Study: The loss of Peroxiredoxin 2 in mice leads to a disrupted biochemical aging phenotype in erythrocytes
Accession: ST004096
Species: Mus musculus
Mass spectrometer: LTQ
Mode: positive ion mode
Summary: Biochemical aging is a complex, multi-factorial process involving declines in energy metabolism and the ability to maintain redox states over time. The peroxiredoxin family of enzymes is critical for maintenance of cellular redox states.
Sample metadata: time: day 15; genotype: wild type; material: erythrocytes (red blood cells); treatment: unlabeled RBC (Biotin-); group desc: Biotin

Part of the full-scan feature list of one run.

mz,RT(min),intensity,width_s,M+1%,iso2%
726.3,4.83,7.0e5,2,48,-
609.1,4.83,6.3e5,2,53,-
735.2,4.83,5.6e5,2,-,-
736.3,4.83,5.4e5,1,57,17
608.3,4.83,4.5e5,2,-,-
728.2,4.83,4.0e5,1,-,-
731.8,4.83,2.5e5,2,-,-
903.4,4.83,2.3e5,2,49,-
598.2,4.83,1.9e5,2,-,-
606.9,4.83,1.7e5,3,-,-
599.0,4.83,1.6e5,2,-,-
740.3,4.83,1.6e5,2,65,-
721.4,4.83,1.3e5,2,-,-
915.5,4.83,1.2e5,2,-,-
623.1,4.83,1.2e6,2,43,-
744.1,4.83,6.9e5,2,48,-
752.7,4.83,5.8e5,1,-,-
630.3,4.83,5.7e5,3,-,-
631.1,4.83,4.9e5,3,-,-
753.7,4.83,4.8e5,1,50,14
745.9,4.83,3.5e5,2,26,-
613.2,4.83,2.4e5,2,-,-
925.2,4.83,1.9e5,2,-,-
629.2,4.83,1.6e5,2,-,-
947.5,4.83,1.3e5,3,-,-
739.0,4.83,1.3e5,2,-,-
729.7,4.83,1.2e5,2,55,-
725.0,4.83,1.2e5,2,-,-
625.7,4.83,1.1e5,4,-,-
926.8,4.83,1.0e5,1,-,-
638.4,4.84,5.7e5,2,55,22
645.1,4.84,5.0e5,2,-,-
637.6,4.84,4.6e5,2,-,-
631.6,4.84,4.1e5,4,-,-
762.5,4.84,3.9e5,2,44,-
761.5,4.84,3.3e5,1,-,-
627.6,4.84,2.5e5,2,-,-
620.7,4.84,2.1e5,2,61,-
635.2,4.84,1.7e5,2,-,-
636.3,4.84,1.6e5,2,-,-
549.4,4.84,1.5e5,2,45,-
628.3,4.84,1.2e5,2,-,-
622.4,4.84,1.1e5,2,-,-
779.3,4.85,5.3e5,2,-,-
652.4,4.85,5.0e5,2,-,-
659.7,4.85,4.9e5,3,52,-
653.3,4.85,4.7e5,2,34,24
646.1,4.85,4.6e5,2,-,-
770.4,4.85,3.5e5,2,-,-
787.9,4.85,3.3e5,2,-,-
789.0,4.85,2.8e5,2,58,27
661.4,4.85,2.8e5,2,43,-
781.0,4.85,2.5e5,2,-,-
650.4,4.85,2.4e5,2,51,-
643.7,4.85,2.3e5,3,-,-
642.4,4.85,2.2e5,2,-,-
561.8,4.85,2.0e5,2,-,-
633.6,4.85,2.0e5,3,40,-
649.5,4.85,1.8e5,1,-,-
568.0,4.85,1.7e5,2,-,-
562.7,4.85,1.7e5,2,-,-
641.1,4.85,1.4e5,3,-,-
656.8,4.85,1.4e5,2,-,-
551.0,4.85,1.1e5,2,27,-
667.0,4.85,4.1e5,1,61,26
674.3,4.85,3.7e5,2,-,-
574.7,4.85,3.1e5,2,-,-
581.3,4.85,2.5e5,3,37,27
569.6,4.85,2.3e5,2,26,-
667.6,4.85,2.2e5,4,-,-
796.8,4.85,1.9e5,2,-,-
568.8,4.85,1.9e5,2,26,-
797.7,4.85,1.8e5,2,-,-
668.5,4.85,1.8e5,2,-,-
671.6,4.85,1.7e5,2,-,-
798.7,4.85,1.6e5,2,-,-
815.3,4.85,1.4e5,2,-,-
657.3,4.85,1.2e5,2,-,-
658.3,4.85,1.2e5,1,-,-
648.3,4.85,1.1e5,3,-,-
665.8,4.85,1.1e5,2,-,-
587.7,4.86,3.1e5,2,-,-
675.1,4.86,2.7e5,2,-,-
681.7,4.86,2.6e5,2,-,-
683.2,4.86,2.5e5,2,53,-
676.1,4.86,2.5e5,2,30,20
594.0,4.86,2.2e5,2,-,-
580.3,4.86,1.7e5,4,-,-
679.1,4.86,1.7e5,2,-,-
823.1,4.86,1.4e5,2,-,-
686.1,4.86,1.3e5,2,40,-
593.1,4.86,1.3e5,2,-,-
673.1,4.86,1.1e5,2,-,-
670.3,4.86,1.1e5,2,-,-
810.8,4.86,1.1e5,2,-,-
805.6,4.86,1.0e5,2,-,-
584.6,4.86,1.0e5,2,29,-
607.3,4.86,1.0e5,3,-,-
690.4,4.87,2.2e5,3,-,-
697.9,4.87,1.6e5,2,-,-
703.7,4.87,1.4e5,1,-,-
599.8,4.87,1.4e5,2,-,-
834.0,4.87,1.2e5,2,-,-
613.6,4.87,1.1e5,2,-,-
612.2,4.87,1.1e5,4,-,-
619.5,4.87,1.8e5,2,-,-
711.2,4.87,1.7e5,1,-,-
718.4,4.87,1.3e5,2,-,-
712.4,4.87,1.3e5,2,-,-
726.6,4.87,1.0e5,4,74,-
290.3,4.88,1.4e5,2,28,-
288.3,4.89,1.4e5,1,25,-
186.2,4.90,4.1e5,2,19,-
102.2,4.91,4.0e5,145,-,-
225.2,4.92,1.6e5,2,16,-
394.5,4.93,1.7e5,16,-,-
288.3,4.94,1.2e6,2,19,-
344.4,4.94,2.5e5,2,27,-
347.0,4.97,1.5e5,2,-,-
346.1,4.97,1.2e5,2,-,-
248.0,5.03,3.0e5,2,16,14
231.1,5.03,1.5e5,2,-,-
253.2,5.03,1.1e5,2,-,-
292.0,5.04,4.6e5,2,18,-
297.2,5.04,2.1e5,2,24,-
316.4,5.05,4.0e5,1,24,-
372.4,5.05,2.4e5,2,34,-
269.2,5.06,2.6e5,2,20,-
263.9,5.06,2.2e5,2,27,-
232.0,5.07,4.4e5,2,14,-
300.2,5.07,4.4e5,1,26,-
215.2,5.07,1.8e5,2,-,-
398.3,5.07,1.7e5,2,-,-
254.1,5.08,1.3e5,2,-,-
291.2,5.08,1.3e5,2,-,-
286.0,5.08,1.1e5,2,30,-
302.3,5.09,5.5e5,2,22,-
424.4,5.09,5.1e5,2,28,-
448.4,5.09,2.6e5,2,39,-
432.0,5.09,5.4e6,1,23,4
437.2,5.09,7.9e5,2,32,6
474.0,5.09,4.2e5,1,31,8
846.9,5.09,1.8e5,1,40,21
852.0,5.09,1.3e5,1,35,-
149.2,5.09,1.2e5,1,-,-
415.2,5.09,1.0e5,2,-,-
234.1,5.10,1.0e5,4,27,-
239.2,5.11,1.1e5,2,-,-
400.4,5.11,2.3e6,1,28,6
330.1,5.11,1.3e5,1,-,-
426.4,5.12,1.3e6,1,29,7
418.2,5.12,2.2e5,1,-,-
415.9,5.12,2.0e5,2,-,-
441.3,5.13,1.4e5,4,-,-
435.3,5.13,1.1e5,6,-,-
262.0,5.14,4.3e6,2,15,2
245.1,5.14,1.9e6,2,-,-
267.2,5.14,1.1e6,2,17,-
510.8,5.14,3.9e5,1,17,-
419.1,5.14,3.6e5,6,-,-
362.1,5.14,1.3e5,2,38,-
412.0,5.14,1.1e5,6,-,-
387.2,5.15,1.1e5,2,-,-
428.4,5.16,8.9e5,2,28,7
542.4,5.16,2.1e5,1,-,-
543.7,5.16,1.1e5,2,-,-
700.7,5.16,1.0e5,2,50,-
246.0,5.16,6.5e6,2,16,2
277.9,5.16,4.1e6,2,18,3
229.1,5.16,2.3e6,2,16,-
283.2,5.16,1.7e6,2,16,3
277.1,5.16,1.0e6,2,-,-
762.4,5.16,8.3e5,2,41,19
251.2,5.16,4.6e5,2,17,-
228.4,5.16,4.6e5,2,-,-
260.0,5.16,1.7e5,2,-,-
536.5,5.16,1.2e5,2,-,-
292.0,5.16,1.1e5,2,-,-
794.2,5.17,2.4e5,2,41,-
732.3,5.18,2.8e5,2,40,17
354.2,5.18,1.1e7,2,18,3
359.3,5.18,6.8e6,2,20,4
336.9,5.18,7.3e5,2,23,-
375.2,5.18,5.3e5,2,35,-
826.4,5.18,1.6e5,2,60,-
336.3,5.18,1.0e5,3,-,-
389.4,5.19,2.4e5,2,25,-
384.2,5.19,2.0e5,2,-,-
740.0,5.20,2.9e5,2,24,-
645.7,5.20,1.9e5,2,-,-
745.7,5.20,1.6e5,2,-,-
739.1,5.20,1.4e5,2,-,-
836.0,5.20,1.2e5,3,-,-
378.0,5.20,1.1e5,3,-,-
324.4,5.20,2.3e7,2,21,3
323.6,5.20,2.8e6,2,-,-
346.3,5.20,2.4e6,2,20,3
647.1,5.20,2.4e6,2,39,2
746.4,5.20,2.0e6,2,34,13
669.3,5.20,1.5e6,2,47,12
